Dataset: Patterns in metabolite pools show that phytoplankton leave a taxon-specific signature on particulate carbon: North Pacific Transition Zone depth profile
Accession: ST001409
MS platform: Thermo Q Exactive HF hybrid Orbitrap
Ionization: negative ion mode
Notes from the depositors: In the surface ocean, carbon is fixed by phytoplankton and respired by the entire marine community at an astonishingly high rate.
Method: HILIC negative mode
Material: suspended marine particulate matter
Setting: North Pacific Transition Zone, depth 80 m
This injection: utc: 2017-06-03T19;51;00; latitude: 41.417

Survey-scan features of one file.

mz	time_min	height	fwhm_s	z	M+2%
82.029	0.09	4.2e5	5	-	-
84.990	0.09	3.9e5	5	-	-
60.869	0.09	3.5e5	6	-	-
68.995	0.09	3.0e5	5	-	-
136.051	0.09	2.6e5	6	-	-
114.019	0.09	2.5e5	5	-	-
95.024	0.09	2.5e5	8	-	-
115.003	0.09	2.5e5	7	-	-
122.035	0.09	2.3e5	5	-	-
165.019	0.09	2.2e5	6	-	-
131.035	0.09	2.2e5	6	-	-
96.008	0.09	2.2e5	5	-	-
88.987	0.09	1.5e5	5	-	-
227.605	0.09	1.5e5	5	-	-
129.018	0.09	1.4e5	5	-	-
92.995	0.09	1.4e5	5	-	-
128.034	0.09	1.1e5	7	-	-
122.024	0.09	8.4e4	6	-	-
162.893	0.13	2.2e5	13	-	-
328.017	0.14	4.2e5	4	-	-
98.955	0.14	1.9e5	9	-	-
87.019	0.14	1.7e5	13	-	-
99.019	0.14	9.5e4	5	-	-
256.237	0.16	3.3e5	6	-	-
246.058	0.16	2.9e5	6	-	-
227.602	0.16	2.1e5	10	-	-
167.836	0.17	2.4e5	17	-	-
249.971	0.17	1.9e5	94	-	-
112.998	0.19	3.6e5	42	-	-
60.974	0.19	1.9e5	11	-	-
308.048	0.19	1.5e5	8	-	-
169.833	0.20	2.6e5	11	-	-
61.004	0.20	2.3e5	11	-	-
132.867	0.24	1.6e5	57	-	-
130.930	0.25	1.1e5	9	-	-
199.170	0.25	1.1e5	11	-	-
61.010	0.27	2.2e5	28	-	-
114.019	0.27	1.2e5	7	-	-
60.974	0.28	2.3e5	7	-	-
123.055	0.28	1.5e5	35	-	-
100.003	0.28	1.5e5	16	-	-
325.185	0.28	1.2e5	6	-	-
167.053	0.30	1.3e5	11	-	-
95.024	0.30	1.3e5	7	-	-
158.911	0.30	1.3e5	6	-	-
160.911	0.30	9.4e4	7	-	-
60.957	0.31	3.5e5	57	-	-
117.091	0.31	1.1e5	16	-	-
227.596	0.34	2.4e5	17	-	-
68.013	0.34	2.2e5	11	-	-
111.019	0.34	1.5e5	9	-	-
115.003	0.34	1.1e5	8	-	-
134.864	0.34	8.7e4	12	-	-
171.066	0.38	1.3e5	13	-	-
60.957	0.39	2.7e5	8	-	-
98.024	0.39	2.5e5	35	-	-
61.011	0.39	1.8e5	9	-	-
125.899	0.39	1.8e5	19	-	-
226.054	0.41	1.7e5	64	-	-
100.039	0.41	1.1e5	13	-	-
346.872	0.42	1.7e5	13	-	-
194.906	0.44	1.2e5	6	-	-
61.028	0.47	2.2e5	7	-	-
158.008	0.47	1.6e5	23	-	-
72.008	0.47	1.1e5	6	-	-
227.590	0.48	2.2e5	17	-	-
154.087	0.51	2.0e5	17	-	-
348.870	0.54	1.0e5	15	-	-
79.956	0.56	1.4e5	17	-	-
95.024	0.56	9.8e4	8	-	-
81.045	0.59	1.6e5	4	-	-
102.055	0.59	1.5e5	52	-	-
107.035	0.61	4.1e5	6	-	-
91.029	0.61	2.2e5	5	-	-
82.029	0.61	1.2e5	7	-	-
281.249	0.61	1.1e5	12	-	-
227.583	0.64	2.4e5	20	-	-
61.007	0.64	1.6e5	15	-	-
118.903	0.64	9.4e4	17	-	-
60.957	0.65	2.6e5	6	-	-
61.036	0.68	3.6e5	57	-	-
160.911	0.68	1.4e5	17	-	-
91.039	0.68	1.1e5	7	-	-
138.019	0.70	1.4e5	38	-	-
336.328	0.70	1.2e5	14	-	-
560.876	0.71	1.7e5	8	-	-
167.836	0.71	1.1e5	6	-	-
112.985	0.73	9.8e4	16	-	-
187.061	0.73	8.6e4	6	-	-
132.056	0.74	2.1e5	7	-	-
82.029	0.74	2.1e5	6	-	-
60.974	0.74	2.0e5	40	-	-
61.037	0.74	1.5e5	6	-	-
64.000	0.74	1.4e5	10	-	-
99.019	0.74	1.1e5	8	-	-
117.091	0.76	1.3e5	6	-	-
119.034	0.76	9.8e4	17	-	-
114.019	0.76	8.9e4	16	-	-
100.039	0.77	1.5e5	46	-	-
169.834	0.79	1.5e5	23	-	-
199.170	0.82	1.3e5	29	-	-
82.960	0.82	1.1e5	5	-	-
158.008	0.84	1.6e5	17	-	-
72.008	0.84	1.4e5	7	-	-
162.893	0.84	9.9e4	9	-	-
99.925	0.85	1.5e5	5	-	-
421.169	0.87	1.4e5	16	-	-
227.577	0.90	2.0e5	18	-	-
213.073	0.91	1.3e5	62	-	-
293.177	0.91	1.2e5	6	-	-
82.960	0.93	9.9e4	10	-	-
60.975	0.94	2.2e5	12	-	-
348.870	0.96	1.2e5	16	-	-
216.830	0.96	1.1e5	25	-	-
115.939	0.96	1.1e5	9	-	-
110.024	0.97	9.8e4	14	-	-
96.976	1.00	9.9e4	23	-	-
184.007	1.02	1.2e5	7	-	-
60.948	1.03	4.1e5	51	-	-
158.911	1.03	9.9e4	6	-	-
110.035	1.05	1.1e5	13	-	-
61.009	1.10	2.0e5	48	-	-
173.045	1.10	1.1e5	8	-	-
158.008	1.11	1.4e5	7	-	-
160.911	1.11	1.2e5	24	-	-
338.910	1.11	1.1e5	9	-	-
205.867	1.13	2.1e5	38	-	-
60.975	1.13	1.5e5	18	-	-
118.903	1.13	1.1e5	7	-	-
100.003	1.13	7.8e4	11	-	-
348.870	1.14	1.5e5	70	-	-
250.037	1.14	1.1e5	14	-	-
325.185	1.14	9.9e4	4	-	-
130.930	1.17	1.2e5	21	-	-
82.040	1.20	3.7e5	6	-	-
132.056	1.20	3.1e5	5	-	-
82.029	1.20	3.0e5	6	-	-
91.029	1.20	2.9e5	8	-	-
124.051	1.20	2.4e5	6	-	-
123.055	1.20	1.4e5	25	-	-
110.024	1.20	7.7e4	8	-	-
158.008	1.25	1.8e5	7	-	-
61.027	1.26	2.1e5	9	-	-
560.877	1.26	1.7e5	56	-	-
325.185	1.26	1.2e5	16	-	-
127.897	1.28	1.1e5	7	-	-
138.019	1.29	1.4e5	35	-	-
61.005	1.29	1.4e5	7	-	-
171.066	1.31	1.4e5	43	-	-
184.007	1.31	1.1e5	7	-	-
101.023	1.32	1.4e5	80	-	-
104.042	1.32	7.5e4	5	-	-
79.956	1.34	1.1e5	9	-	-
281.249	1.35	1.2e5	18	-	-
123.055	1.38	1.7e5	9	-	-
151.039	1.40	7.7e4	6	-	-
60.974	1.43	1.7e5	21	-	-
82.029	1.45	1.7e5	6	-	-
102.055	1.45	1.5e5	31	-	-
114.019	1.45	1.3e5	9	-	-
81.045	1.45	1.2e5	13	-	-
297.154	1.46	1.5e5	5	-	-
311.170	1.48	1.7e5	12	-	-
169.834	1.48	1.3e5	14	-	-
112.985	1.48	1.1e5	20	-	-
96.976	1.48	8.4e4	6	-	-
227.567	1.49	1.9e5	16	-	-
265.148	1.49	1.7e5	6	-	-
428.838	1.49	1.7e5	27	-	-
132.867	1.49	1.4e5	44	-	-
119.034	1.49	9.1e4	5	-	-
91.039	1.49	8.7e4	16	-	-
138.019	1.49	7.8e4	6	-	-
227.202	1.51	2.1e5	101	-	-
246.058	1.52	2.0e5	44	-	-
277.145	1.52	2.0e5	5	-	-
278.144	1.54	1.7e5	4	-	-
61.007	1.54	1.3e5	16	-	-
338.239	1.57	2.4e5	7	-	-
165.040	1.57	1.3e5	5	-	-
72.992	1.57	1.3e5	9	-	-
171.066	1.57	1.2e5	29	-	-
199.170	1.58	3.7e5	8	-	-
289.145	1.58	2.7e5	5	-	-
61.009	1.58	2.3e5	16	-	-
227.563	1.58	2.2e5	7	-	-
226.054	1.58	1.8e5	35	-	-
82.029	1.58	1.6e5	15	-	-
99.019	1.58	1.2e5	9	-	-
336.328	1.58	1.0e5	5	-	-
123.055	1.58	9.5e4	6	-	-
109.040	1.60	3.7e5	14	-	-
91.029	1.60	2.2e5	18	-	-
132.056	1.60	1.6e5	6	-	-
336.223	1.60	1.2e5	6	-	-
247.134	1.61	3.2e5	6	-	-
401.089	1.61	1.9e5	6	-	-
370.229	1.61	1.7e5	10	-	-
185.154	1.61	1.6e5	5	-	-
354.234	1.63	2.7e5	12	-	-
